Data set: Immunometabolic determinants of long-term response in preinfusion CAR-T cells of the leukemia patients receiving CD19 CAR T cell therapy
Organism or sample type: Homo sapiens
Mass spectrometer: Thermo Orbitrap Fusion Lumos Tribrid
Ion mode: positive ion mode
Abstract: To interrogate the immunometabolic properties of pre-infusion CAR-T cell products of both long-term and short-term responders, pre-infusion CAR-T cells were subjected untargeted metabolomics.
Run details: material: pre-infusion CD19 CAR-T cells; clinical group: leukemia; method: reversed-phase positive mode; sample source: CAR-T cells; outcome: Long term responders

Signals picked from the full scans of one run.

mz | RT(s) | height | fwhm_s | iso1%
113.964 | 839 | 1.5e6 | 8 | -
130.050 | 840 | 5.4e5 | 5 | -
126.055 | 840 | 4.6e5 | 22 | -
139.982 | 840 | 1.2e6 | 98 | -
113.034 | 840 | 5.9e5 | 14 | -
131.052 | 840 | 3.2e5 | 14 | -
122.019 | 840 | 2.1e5 | 104 | -
113.964 | 841 | 1.4e6 | 2 | -
187.108 | 841 | 3.2e5 | 162 | -
178.284 | 841 | 2.4e5 | 4 | -
164.057 | 841 | 1.6e5 | 130 | -
199.169 | 841 | 8.1e5 | 130 | -
157.061 | 842 | 1.8e5 | 110 | -
125.036 | 844 | 4.6e5 | 12 | -
197.154 | 844 | 3.0e5 | 133 | -
113.964 | 844 | 1.5e6 | 40 | -
124.039 | 844 | 5.6e5 | 35 | -
130.050 | 844 | 5.5e5 | 4 | -
141.091 | 844 | 2.3e5 | 112 | -
181.159 | 844 | 2.2e5 | 121 | -
111.044 | 844 | 2.1e5 | 93 | -
331.002 | 844 | 2.1e5 | 142 | -
118.943 | 845 | 2.6e5 | 21 | -
430.089 | 845 | 2.2e5 | 76 | -
137.132 | 846 | 7.8e5 | 12 | -
130.050 | 846 | 5.2e5 | 11 | -
170.081 | 846 | 4.3e5 | 131 | -
144.066 | 846 | 2.7e5 | 124 | -
130.008 | 848 | 5.3e5 | 8 | -
135.945 | 848 | 4.9e5 | 30 | -
149.023 | 848 | 1.7e5 | 130 | -
139.050 | 851 | 3.5e5 | 14 | -
113.060 | 851 | 2.5e5 | 102 | -
150.014 | 851 | 1.7e5 | 105 | -
113.107 | 853 | 5.9e5 | 15 | -
125.036 | 853 | 4.5e5 | 5 | -
139.112 | 853 | 3.2e5 | 103 | -
135.117 | 853 | 2.6e5 | 102 | -
114.055 | 853 | 4.8e5 | 8 | -
153.066 | 853 | 2.4e5 | 124 | -
135.945 | 854 | 5.5e5 | 5 | -
130.008 | 854 | 4.4e5 | 2 | -
143.034 | 854 | 2.3e5 | 83 | -
178.283 | 855 | 3.1e5 | 4 | -
107.085 | 856 | 2.3e5 | 107 | -
128.071 | 856 | 2.2e5 | 125 | -
389.112 | 857 | 6.3e5 | 115 | -
125.036 | 857 | 5.4e5 | 6 | -
129.066 | 857 | 5.2e5 | 12 | -
131.052 | 857 | 3.1e5 | 10 | -
123.117 | 857 | 2.4e5 | 82 | -
142.050 | 860 | 2.0e5 | 101 | -
157.122 | 860 | 1.7e5 | 88 | -
130.050 | 861 | 5.5e5 | 9 | -
165.066 | 861 | 1.7e5 | 106 | -
127.050 | 862 | 2.6e5 | 102 | -
127.075 | 862 | 2.2e5 | 112 | -
185.154 | 862 | 1.9e5 | 99 | -
185.190 | 862 | 1.7e5 | 48 | -
137.132 | 863 | 7.9e5 | 7 | -
183.138 | 863 | 1.6e5 | 18 | -
113.034 | 863 | 6.0e5 | 14 | -
153.091 | 863 | 2.3e5 | 123 | -
131.052 | 864 | 3.0e5 | 9 | -
375.096 | 864 | 5.4e5 | 71 | -
246.233 | 864 | 4.0e5 | 60 | -
244.246 | 864 | 2.4e5 | 86 | -
359.064 | 864 | 2.2e5 | 36 | -
121.101 | 864 | 1.9e5 | 103 | -
226.043 | 864 | 1.8e5 | 44 | -
171.076 | 866 | 3.7e5 | 137 | -
139.050 | 866 | 3.3e5 | 11 | -
178.285 | 866 | 2.5e5 | 4 | -
151.024 | 866 | 2.0e5 | 88 | -
155.070 | 867 | 2.1e5 | 112 | -
371.129 | 868 | 3.8e5 | 71 | -
473.440 | 868 | 2.2e5 | 52 | -
128.019 | 869 | 3.4e5 | 62 | -
155.107 | 869 | 1.8e5 | 89 | -
113.107 | 869 | 6.3e5 | 9 | -
169.086 | 869 | 2.2e5 | 123 | -
141.066 | 870 | 7.2e5 | 129 | -
113.034 | 870 | 6.8e5 | 7 | -
124.039 | 870 | 5.5e5 | 21 | -
125.036 | 870 | 5.1e5 | 9 | -
116.071 | 870 | 2.5e5 | 131 | -
115.039 | 870 | 1.9e5 | 83 | -
169.122 | 870 | 1.7e5 | 102 | -
329.005 | 870 | 6.1e5 | 148 | -
163.940 | 870 | 3.8e5 | 65 | -
126.136 | 870 | 2.0e5 | 135 | -
137.132 | 871 | 8.5e5 | 5 | -
145.050 | 872 | 3.5e5 | 87 | -
123.055 | 872 | 1.6e6 | 2 | -
135.945 | 872 | 5.8e5 | 18 | -
130.050 | 872 | 5.7e5 | 12 | -
157.097 | 872 | 3.8e5 | 138 | -
137.059 | 872 | 2.3e5 | 110 | -
131.052 | 873 | 3.2e5 | 8 | -
130.008 | 874 | 4.8e5 | 13 | -
125.036 | 874 | 4.7e5 | 3 | -
113.023 | 874 | 1.7e5 | 79 | -
137.132 | 875 | 8.6e5 | 5 | -
145.068 | 875 | 4.8e5 | 115 | -
390.112 | 875 | 1.9e5 | 30 | -
126.055 | 876 | 5.2e5 | 18 | -
301.059 | 876 | 4.0e5 | 63 | -
129.066 | 877 | 5.3e5 | 19 | -
137.065 | 877 | 3.5e5 | 157 | -
359.029 | 877 | 3.0e5 | 90 | -
173.092 | 877 | 3.1e5 | 131 | -
371.124 | 877 | 2.9e5 | 62 | -
127.039 | 878 | 5.3e5 | 101 | -
227.219 | 879 | 1.3e6 | 61 | 14
225.043 | 879 | 1.1e6 | 70 | -
300.062 | 879 | 5.9e5 | 65 | -
125.036 | 879 | 4.5e5 | 7 | -
282.051 | 879 | 3.1e5 | 43 | -
593.158 | 879 | 2.3e5 | 80 | -
283.048 | 879 | 2.1e5 | 61 | -
115.087 | 880 | 4.7e5 | 19 | -
131.052 | 880 | 2.7e5 | 2 | -
113.034 | 880 | 6.5e5 | 8 | -
125.986 | 880 | 4.7e5 | 15 | -
130.008 | 880 | 4.4e5 | 3 | -
135.945 | 882 | 5.9e5 | 6 | -
167.055 | 882 | 5.3e5 | 102 | -
137.132 | 882 | 8.1e5 | 6 | -
447.118 | 882 | 4.7e5 | 90 | -
129.127 | 882 | 2.0e5 | 90 | -
143.082 | 883 | 1.3e6 | 130 | -
128.019 | 883 | 3.2e5 | 21 | -
113.107 | 883 | 5.4e5 | 5 | -
114.055 | 883 | 5.2e5 | 14 | 12
138.055 | 883 | 2.4e5 | 119 | -
145.134 | 883 | 2.4e5 | 131 | -
107.950 | 883 | 2.2e5 | 70 | -
193.122 | 883 | 1.7e5 | 110 | -
135.945 | 884 | 6.3e5 | 4 | -
130.050 | 884 | 6.2e5 | 9 | -
129.066 | 884 | 4.8e5 | 5 | -
157.086 | 884 | 1.7e5 | 106 | -
159.076 | 884 | 1.7e5 | 130 | -
227.022 | 885 | 5.9e5 | 63 | -
375.078 | 885 | 2.2e5 | 57 | -
269.978 | 885 | 1.8e5 | 40 | -
285.010 | 885 | 5.7e5 | 71 | -
178.286 | 886 | 2.3e5 | 7 | -
160.116 | 886 | 1.8e5 | 137 | -
123.080 | 886 | 2.1e5 | 112 | -
213.148 | 886 | 1.7e5 | 129 | -
429.089 | 887 | 5.5e5 | 109 | -
183.174 | 887 | 2.2e5 | 102 | -
125.060 | 887 | 2.1e5 | 104 | -
283.030 | 887 | 6.3e5 | 75 | -
124.039 | 887 | 5.7e5 | 21 | -
503.108 | 887 | 4.0e5 | 102 | -
125.096 | 887 | 2.1e5 | 108 | -
113.964 | 888 | 1.2e6 | 8 | -
225.061 | 888 | 7.4e5 | 70 | -
113.034 | 888 | 6.3e5 | 7 | -
155.082 | 888 | 4.7e5 | 137 | -
115.050 | 888 | 3.6e5 | 106 | -
171.138 | 888 | 2.3e5 | 105 | -
112.039 | 888 | 2.0e5 | 91 | -
125.056 | 888 | 1.7e5 | 90 | -
519.139 | 889 | 7.7e5 | 100 | 50
113.107 | 889 | 5.2e5 | 7 | -
130.008 | 889 | 4.7e5 | 9 | -
235.169 | 889 | 3.5e5 | 109 | -
111.080 | 889 | 1.8e5 | 88 | -
143.107 | 889 | 1.8e5 | 88 | -
182.962 | 889 | 1.7e5 | 19 | -
151.112 | 889 | 1.7e5 | 92 | -
149.045 | 889 | 7.3e5 | 103 | -
446.121 | 889 | 7.1e5 | 104 | -
327.008 | 889 | 6.1e5 | 151 | -
114.055 | 889 | 4.7e5 | 4 | -
111.055 | 889 | 3.8e5 | 30 | -
229.002 | 889 | 3.5e5 | 63 | -
131.052 | 889 | 3.4e5 | 11 | -
169.061 | 889 | 1.7e5 | 96 | -
137.132 | 890 | 9.2e5 | 8 | -
118.943 | 890 | 3.7e5 | 48 | -
169.035 | 890 | 2.1e5 | 93 | -
139.050 | 890 | 3.4e5 | 27 | -
374.081 | 890 | 3.2e5 | 80 | -
152.071 | 890 | 1.8e5 | 118 | -
153.127 | 891 | 9.2e5 | 99 | -
281.051 | 892 | 1.4e6 | 71 | -
139.982 | 892 | 1.0e6 | 17 | -
268.978 | 892 | 6.5e5 | 67 | -
286.989 | 892 | 2.2e5 | 70 | -
373.081 | 892 | 1.1e6 | 80 | -
358.068 | 892 | 6.3e5 | 71 | -
125.036 | 892 | 4.5e5 | 3 | -
116.966 | 892 | 3.7e5 | 70 | -
473.442 | 892 | 2.2e5 | 12 | -
130.050 | 893 | 5.4e5 | 2 | -
224.063 | 893 | 9.4e5 | 71 | -
109.101 | 893 | 3.5e5 | 106 | -
371.074 | 893 | 3.4e5 | 80 | -
